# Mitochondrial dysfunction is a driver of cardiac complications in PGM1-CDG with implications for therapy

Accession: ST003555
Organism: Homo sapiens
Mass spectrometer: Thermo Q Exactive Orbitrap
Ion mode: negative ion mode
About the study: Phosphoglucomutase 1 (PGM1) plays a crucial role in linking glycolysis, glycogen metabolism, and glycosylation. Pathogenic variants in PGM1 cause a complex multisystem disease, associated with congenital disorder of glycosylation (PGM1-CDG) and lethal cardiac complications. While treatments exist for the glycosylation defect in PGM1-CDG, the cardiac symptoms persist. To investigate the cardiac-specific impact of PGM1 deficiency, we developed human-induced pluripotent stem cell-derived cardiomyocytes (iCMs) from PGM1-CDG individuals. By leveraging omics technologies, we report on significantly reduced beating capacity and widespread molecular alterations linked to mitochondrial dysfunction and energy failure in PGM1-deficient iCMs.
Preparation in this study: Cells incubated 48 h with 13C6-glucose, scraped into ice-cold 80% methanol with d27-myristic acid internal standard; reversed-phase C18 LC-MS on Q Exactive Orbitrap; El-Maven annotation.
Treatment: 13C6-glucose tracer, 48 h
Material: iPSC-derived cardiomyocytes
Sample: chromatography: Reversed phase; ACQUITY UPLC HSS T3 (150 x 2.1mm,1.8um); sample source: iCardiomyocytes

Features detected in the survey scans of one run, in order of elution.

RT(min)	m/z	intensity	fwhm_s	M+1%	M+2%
25.12	367.296	1.2e6	14	28	-
25.12	199.145	4.9e5	15	-	-
25.12	304.176	4.8e5	23	-	-
25.14	254.176	6.0e6	16	-	-
25.14	155.002	1.5e6	266	-	-
25.14	255.171	5.5e5	17	-	-
25.18	522.355	2.0e6	12	28	-
25.20	295.202	1.3e7	14	17	-
25.20	303.228	2.3e6	14	17	16
25.20	183.139	1.4e6	16	-	-
25.20	239.176	1.2e6	15	-	-
25.20	285.218	6.0e5	16	-	-
25.23	290.197	4.5e5	36	-	-
25.23	284.150	1.9e6	10	13	-
25.24	208.101	6.7e5	10	-	-
25.25	284.186	2.5e6	35	15	-
25.25	153.092	1.1e6	28	-	-
25.25	201.150	7.9e5	10	-	-
25.26	187.134	4.8e5	16	-	-
25.27	340.212	6.6e6	17	18	-
25.27	209.106	1.0e6	12	-	-
25.27	372.202	5.4e5	14	-	-
25.28	143.108	1.3e7	13	9	-
25.28	295.154	6.6e5	12	-	-
25.28	230.176	4.7e5	20	-	-
25.28	225.111	4.5e5	11	-	-
25.31	214.181	1.6e6	349	-	-
25.31	328.249	6.4e5	13	-	-
25.32	264.160	9.0e5	17	-	-
25.32	151.076	6.0e5	12	-	-
25.33	296.186	1.1e7	18	17	-
25.34	241.192	1.2e6	14	-	-
25.35	119.035	4.8e6	307	6	-
25.35	243.171	1.6e6	18	-	-
25.35	453.370	4.5e5	29	-	-
25.36	425.338	1.4e7	13	26	3
25.36	301.213	1.6e6	15	16	-
25.36	207.150	1.5e6	16	15	-
25.36	411.322	9.9e5	16	25	-
25.36	160.106	5.4e5	148	-	-
25.36	341.207	4.8e5	39	-	-
25.36	277.192	4.7e5	18	-	-
25.36	507.417	4.7e5	8	-	-
25.36	378.189	4.5e5	14	-	-
25.37	288.181	5.6e6	63	14	-
25.37	98.061	4.3e6	36	6	-
25.37	226.181	2.1e6	29	13	-
25.37	312.127	1.5e6	11	20	-
25.38	297.218	1.8e6	26	17	-
25.38	303.192	1.7e6	20	-	-
25.38	154.124	9.4e5	12	-	-
25.39	240.167	6.8e5	10	-	-
25.39	293.187	5.3e5	45	-	-
25.40	536.371	7.2e5	10	31	-
25.41	521.360	7.7e5	9	-	-
25.41	269.195	6.8e5	16	-	-
25.41	537.355	6.7e5	10	-	-
25.41	328.176	6.0e5	84	-	-
25.42	322.163	3.3e6	13	17	-
25.42	481.328	3.2e6	9	32	-
25.42	467.313	2.4e6	11	26	-
25.42	469.328	7.6e5	12	29	-
25.42	503.310	7.2e5	10	-	-
25.42	236.202	6.2e5	13	-	-
25.42	606.485	4.8e5	8	-	-
25.43	184.171	2.1e6	13	13	-
25.44	266.176	7.7e6	87	-	-
25.44	399.286	8.2e5	16	24	-
25.44	489.295	5.5e5	12	-	-
25.44	451.317	5.3e5	11	-	-
25.44	253.144	5.3e5	10	-	-
25.45	257.187	4.2e6	15	15	-
25.45	498.355	1.8e6	9	27	-
25.45	484.339	1.0e6	15	27	-
25.46	233.118	8.9e5	12	-	-
25.46	317.207	2.2e6	16	-	-
25.46	413.302	1.6e6	15	-	-
25.46	171.150	1.5e6	13	-	-
25.46	267.179	1.2e6	87	-	-
25.46	385.306	1.2e6	20	26	-
25.46	85.030	1.0e6	21	-	-
25.48	342.191	7.1e5	64	-	-
25.49	210.114	5.4e5	38	-	-
25.51	350.233	1.1e6	12	21	-
25.52	266.212	4.9e5	13	-	-
25.53	139.076	2.0e6	16	-	-
25.53	325.212	1.0e6	32	-	-
25.54	523.376	4.0e6	7	32	-
25.54	509.360	3.0e6	16	30	-
25.54	525.391	1.9e6	7	25	-
25.54	511.376	1.3e6	16	30	-
25.54	318.183	1.0e6	18	-	-
25.54	370.223	9.9e5	43	23	-
25.54	524.407	9.5e5	10	37	-
25.54	280.155	7.6e5	47	-	-
25.54	386.254	5.8e5	18	-	-
25.54	320.199	4.5e5	20	-	-
25.55	344.243	9.8e6	19	19	-
25.55	284.223	7.1e6	20	17	-
25.55	142.124	6.3e6	19	9	-
25.55	284.132	9.6e5	13	-	-
25.55	319.215	5.8e5	17	-	-
25.56	343.259	1.3e7	16	20	-
25.56	283.239	3.3e6	17	-	-
25.57	198.150	2.6e6	24	12	-
25.57	337.285	1.1e6	18	23	-
25.58	510.392	8.3e5	17	-	-
25.59	284.242	5.8e5	18	-	-
25.60	342.300	1.3e7	14	-	-
25.62	339.228	1.9e6	14	-	-
25.63	343.303	2.8e6	14	-	-
25.63	222.113	6.7e5	28	-	-
25.65	223.020	1.7e6	175	-	-
25.66	211.134	1.1e7	14	13	-
25.66	373.270	4.9e5	18	-	-
25.67	145.087	1.7e6	117	-	-
25.67	194.119	5.6e5	74	-	-
25.68	183.139	1.7e6	21	-	-
25.68	127.113	5.0e5	18	-	-
25.71	328.285	1.1e7	16	19	2
25.71	282.171	2.5e6	25	17	-
25.71	302.197	1.9e6	17	16	-
25.71	193.123	5.9e5	16	-	-
25.73	201.150	1.4e6	12	15	-
25.74	73.030	3.8e6	13	-	-
25.74	196.171	1.4e6	13	-	-
25.74	338.196	8.2e5	22	-	-
25.75	130.944	1.6e7	2	-	-
25.76	127.001	1.7e6	239	-	-
25.76	337.212	4.5e5	14	-	-
25.77	314.197	1.3e6	101	18	-
25.77	299.197	4.5e5	16	-	-
25.79	372.258	5.3e5	14	-	-
25.81	327.228	2.1e6	17	-	-
25.82	371.254	2.6e6	15	-	-
25.83	223.134	8.1e5	12	-	-
25.83	262.144	6.3e5	12	-	-
25.84	312.217	2.6e6	20	20	-
25.85	242.176	1.5e7	14	14	-
25.85	298.165	1.4e6	14	15	-
25.86	73.030	3.6e6	6	-	-
25.87	252.197	1.8e6	27	16	-
25.88	292.155	1.9e6	11	16	-
25.88	155.108	5.2e5	17	-	-
25.88	526.386	5.2e5	14	-	-
25.88	469.328	5.1e5	15	-	-
25.89	359.254	2.3e6	16	21	-
25.89	171.122	8.5e5	16	-	-
25.90	354.191	1.3e6	17	25	-
25.91	357.238	1.5e6	91	25	-
25.91	267.207	7.9e5	31	-	-
25.91	445.187	4.6e5	5	-	-
25.91	381.239	4.5e5	85	-	-
25.92	264.196	3.5e6	20	17	-
25.92	73.030	3.2e6	21	-	-
25.92	102.056	3.0e6	14	-	-
25.92	325.201	1.3e6	12	22	-
25.92	308.186	1.3e6	20	19	-
25.93	192.139	3.7e6	20	-	-
25.93	329.244	3.5e6	14	-	-
25.93	239.059	2.2e6	13	-	-
25.93	298.274	1.3e6	27	18	-
25.93	252.160	1.2e6	81	-	-
25.93	223.028	6.0e5	12	-	-
25.94	186.150	8.7e5	28	-	-
25.94	219.143	6.7e5	308	-	-
25.94	310.202	1.1e7	13	17	-
25.94	121.030	2.0e6	388	-	-
25.94	327.264	6.9e5	14	-	-
25.95	228.160	7.1e6	17	12	-
25.95	240.197	7.5e5	16	-	-
25.96	251.213	1.4e6	23	-	-
25.96	415.317	7.0e5	32	-	-
25.96	330.247	5.7e5	13	-	-
25.97	193.143	4.5e5	20	-	-
25.98	335.233	1.1e6	36	21	-
25.98	293.223	6.9e5	16	-	-
25.98	439.354	6.9e5	20	-	-
25.99	281.223	4.1e6	18	-	-
26.02	316.212	1.5e6	20	-	-
26.02	561.403	7.1e5	13	37	-
26.02	223.083	6.5e5	80	-	-
26.03	334.249	6.8e6	13	20	-
26.03	401.338	1.1e6	16	26	-
26.03	282.226	7.9e5	15	-	-
26.04	208.134	5.7e6	22	14	-
26.04	292.191	3.1e6	12	17	-
26.04	299.186	1.2e6	13	-	-
26.05	181.123	9.9e5	23	-	-
26.05	366.301	5.2e5	12	-	-
26.06	243.160	9.1e5	11	-	-
26.08	322.202	8.6e5	54	21	-
26.08	281.187	5.6e5	25	-	-
26.09	372.202	6.6e5	28	-	-
26.10	354.227	6.5e6	16	22	-
26.10	382.223	4.5e5	87	-	-
26.14	283.103	2.7e6	85	-	-
26.14	221.166	5.2e5	13	-	-
26.15	393.348	7.9e5	14	-	-
26.17	241.156	7.6e5	22	-	-
26.17	366.247	5.1e5	16	-	-
26.17	285.254	4.7e5	33	-	-
26.18	328.212	4.9e6	27	18	-
26.18	345.275	1.6e6	21	-	-
26.18	296.132	1.2e6	17	-	-
26.18	187.134	8.3e5	14	-	-
26.18	99.009	4.6e5	124	-	-
26.19	365.244	2.8e6	13	-	-
26.19	395.255	9.1e5	12	-	-
26.20	303.228	6.5e5	14	-	-
26.23	140.108	2.3e6	16	10	-
26.23	493.365	6.7e5	12	-	-
26.24	326.233	1.4e7	14	18	2
26.24	242.176	7.2e6	12	-	-
26.24	266.212	5.9e6	14	17	-
26.24	73.030	3.0e6	10	-	-
26.24	256.192	2.2e6	25	16	-
26.24	194.155	9.8e5	16	-	-
26.24	355.223	9.0e5	40	-	-
26.24	318.228	8.5e5	29	-	-
26.24	368.316	8.4e5	13	-	-
26.24	509.396	5.7e5	7	-	-
26.24	302.189	5.2e5	13	-	-
26.24	525.391	4.4e5	13	-	-
26.25	142.124	5.2e6	12	9	-
26.25	383.254	5.1e6	17	22	-
26.25	279.207	1.6e6	19	21	-
26.25	582.486	4.7e5	9	-	-
26.26	416.021	2.6e6	12	11	-
26.26	324.178	1.1e6	10	-	-
26.26	223.145	8.6e5	22	-	-
26.27	250.145	1.6e6	16	-	-
26.28	323.233	3.0e6	20	22	-
26.28	326.196	1.7e6	60	19	-
26.28	315.192	9.3e5	14	-	-
26.28	224.075	7.3e5	16	-	-
26.28	313.184	4.8e5	29	-	-
26.29	351.228	5.9e5	18	-	-
26.29	375.178	5.3e5	13	-	-
26.30	236.105	2.1e6	10	-	-
26.30	221.154	1.5e6	10	-	-
26.31	250.181	1.3e6	33	-	-
26.31	220.146	7.5e5	10	-	-
26.32	239.165	8.3e5	14	-	-
26.33	254.176	4.3e6	25	16	-
26.33	286.202	1.9e6	22	-	-
26.33	202.108	1.0e6	342	-	-
26.34	372.238	1.9e6	20	20	-
26.34	100.077	9.0e5	59	-	-
26.36	309.218	1.4e6	27	-	-
26.36	363.228	9.9e5	16	-	-
26.36	309.170	5.6e5	13	-	-
26.37	311.233	8.0e5	64	-	-
26.37	309.254	5.1e5	12	-	-
26.38	312.290	8.5e6	13	18	-
26.39	284.242	7.1e5	17	-	-
26.39	392.243	4.5e5	14	-	-
26.41	319.215	9.3e5	16	-	-
26.41	174.114	6.2e5	233	-	-
26.41	283.239	4.0e6	17	-	-
26.41	369.239	3.5e6	13	19	-
26.42	73.030	2.8e6	51	-	-
26.42	262.181	1.3e6	18	18	-
26.44	395.327	1.4e6	11	23	-
26.44	195.139	6.1e5	10	-	-
26.44	254.212	5.9e5	15	-	-
26.44	169.012	4.7e5	232	-	-
26.45	239.129	3.3e6	10	15	-
26.45	343.231	3.0e6	22	-	-
26.45	240.197	7.8e5	11	-	-
26.46	427.281	8.4e5	21	-	-
26.46	377.244	4.9e5	14	-	-
26.47	407.255	5.0e5	13	-	-
26.48	412.270	6.9e5	17	-	-
26.48	566.454	6.4e5	16	41	-
26.49	339.301	7.4e6	17	22	-
26.49	401.338	1.3e6	17	25	-
26.49	375.278	1.2e6	13	-	-
26.49	198.114	9.6e5	20	-	-
26.50	278.176	2.6e6	14	18	-
26.50	385.306	1.2e6	19	21	-
26.50	238.217	7.4e5	11	-	-
26.51	169.048	1.0e6	279	-	-
26.52	227.176	3.4e6	12	14	-
26.52	183.187	2.6e6	12	12	-
26.53	234.150	1.2e6	20	-	-
26.53	181.171	6.8e5	11	-	-
26.53	384.238	6.7e5	47	-	-
26.54	329.207	1.6e6	13	-	-
26.54	496.339	1.2e6	7	29	-
26.54	96.960	8.3e5	3	-	-
26.54	305.163	5.5e5	10	-	-
26.54	316.168	4.8e5	16	-	-
26.55	342.227	1.6e7	24	-	-
26.55	269.187	8.9e6	13	15	-
26.55	199.145	8.5e6	13	11	-
26.55	340.212	6.2e6	20	20	-
26.55	318.183	9.1e5	25	-	-
26.55	241.192	6.0e5	16	-	-
26.56	216.160	2.4e6	12	11	-
26.56	154.087	1.3e6	92	-	-
26.56	251.152	4.5e5	16	-	-
26.57	509.360	1.1e6	22	32	-
26.58	325.201	1.8e6	12	-	-
26.59	236.129	1.9e6	17	-	-
26.59	256.228	1.1e6	14	-	-
26.59	236.165	9.4e5	20	-	-
26.59	356.243	8.6e5	29	-	-
26.59	167.108	4.4e5	12	-	-
26.61	575.418	2.5e6	15	-	-
26.61	702.517	1.9e6	9	40	13
26.61	320.222	1.1e6	20	-	-
26.61	349.262	4.5e5	12	-	-
26.62	276.160	1.0e7	10	18	-
26.62	294.170	2.2e6	27	19	-
26.62	316.248	2.0e6	14	21	-
26.62	480.217	1.0e6	14	-	-
26.63	697.538	2.6e6	11	45	11
26.63	282.199	5.4e5	16	-	-
26.65	259.137	9.5e5	14	-	-
26.65	384.241	9.5e5	7	-	-
26.66	393.275	6.3e5	20	-	-
26.66	436.282	6.0e5	14	-	-
26.67	576.422	9.1e5	16	22	-
26.67	629.465	6.9e5	10	-	-
26.68	319.202	5.2e5	12	-	-
26.68	113.061	4.6e5	89	-	-
26.70	373.270	1.2e6	18	-	-
26.71	300.217	2.2e6	20	-	-
26.71	384.241	8.1e5	3	-	-
26.72	266.212	7.8e6	14	17	-
26.72	306.171	7.8e5	13	-	-
26.73	409.270	9.1e5	16	25	-
26.73	302.189	5.8e5	16	-	-
26.74	326.233	1.0e7	16	19	3
26.74	508.376	5.6e5	14	-	-
26.74	655.480	4.6e5	7	-	-
26.75	281.223	1.3e7	14	19	-
26.75	306.207	8.0e6	10	20	-
26.75	128.108	2.7e6	19	8	-
26.75	327.228	1.3e6	15	21	-
26.75	260.186	1.0e6	25	-	-
26.75	317.199	9.7e5	13	-	-
26.75	380.243	6.2e5	19	-	-
26.76	312.290	1.2e7	16	20	2
26.76	212.165	1.1e7	15	13	-
26.76	256.192	3.0e6	12	18	-
26.76	299.205	9.3e5	36	-	-
26.78	342.300	4.9e6	13	21	-
26.78	358.222	2.9e6	21	19	-
26.78	227.165	5.4e5	13	-	-
26.78	525.355	4.6e5	18	-	-
26.80	374.218	1.1e6	15	19	-
26.80	379.223	4.8e5	13	-	-
26.81	393.348	4.4e6	3	-	-
26.81	200.166	1.4e6	26	-	-
26.81	257.187	7.5e5	13	-	-
26.82	373.234	8.7e5	14	-	-
26.83	313.213	3.8e6	13	19	-
26.83	347.233	6.5e5	33	-	-
26.83	493.365	6.0e5	16	-	-
26.84	423.322	7.3e5	20	-	-
26.86	439.354	8.4e5	37	-	-
26.87	453.369	9.1e6	18	28	4
26.87	325.249	3.7e6	14	20	-
26.87	394.351	1.6e6	19	13	-
26.87	295.238	1.2e6	17	-	-
26.88	115.076	1.8e6	17	-	-
26.88	87.009	4.6e6	347	-	-
26.88	395.291	4.5e6	35	23	-
26.88	301.205	7.0e5	13	-	-
26.88	429.325	5.8e5	14	-	-
26.88	172.134	4.7e5	30	-	-
26.89	393.348	6.5e6	7	-	-
26.89	99.926	2.7e6	290	-	-
26.89	265.181	1.1e6	17	-	-
26.90	290.197	2.8e6	14	-	-
26.91	397.307	2.2e6	14	22	-
26.91	357.275	1.2e6	18	23	-
26.91	414.305	7.5e5	25	-	-
26.93	337.285	2.0e6	16	19	-
26.93	275.186	1.8e6	18	-	-
26.94	125.097	1.4e6	28	-	-
26.94	716.532	9.8e5	11	46	-
26.96	87.043	9.5e5	14	-	-
26.97	594.413	8.0e5	11	32	-
26.97	636.459	7.6e5	7	36	-
26.97	666.469	5.6e5	11	-	-
26.97	578.418	4.6e5	13	-	-
26.97	652.491	4.4e5	8	-	-
26.98	735.526	8.3e6	7	41	10
26.98	467.186	2.7e6	11	20	-
26.98	757.508	9.9e5	8	44	-
26.98	650.475	8.6e5	12	32	-
26.99	449.263	4.0e6	11	25	-
26.99	128.108	2.5e6	10	-	-
26.99	463.248	5.4e5	11	-	-
27.01	369.239	3.0e6	14	21	-
27.01	677.485	1.4e6	7	39	-
27.01	368.258	1.4e6	12	-	-
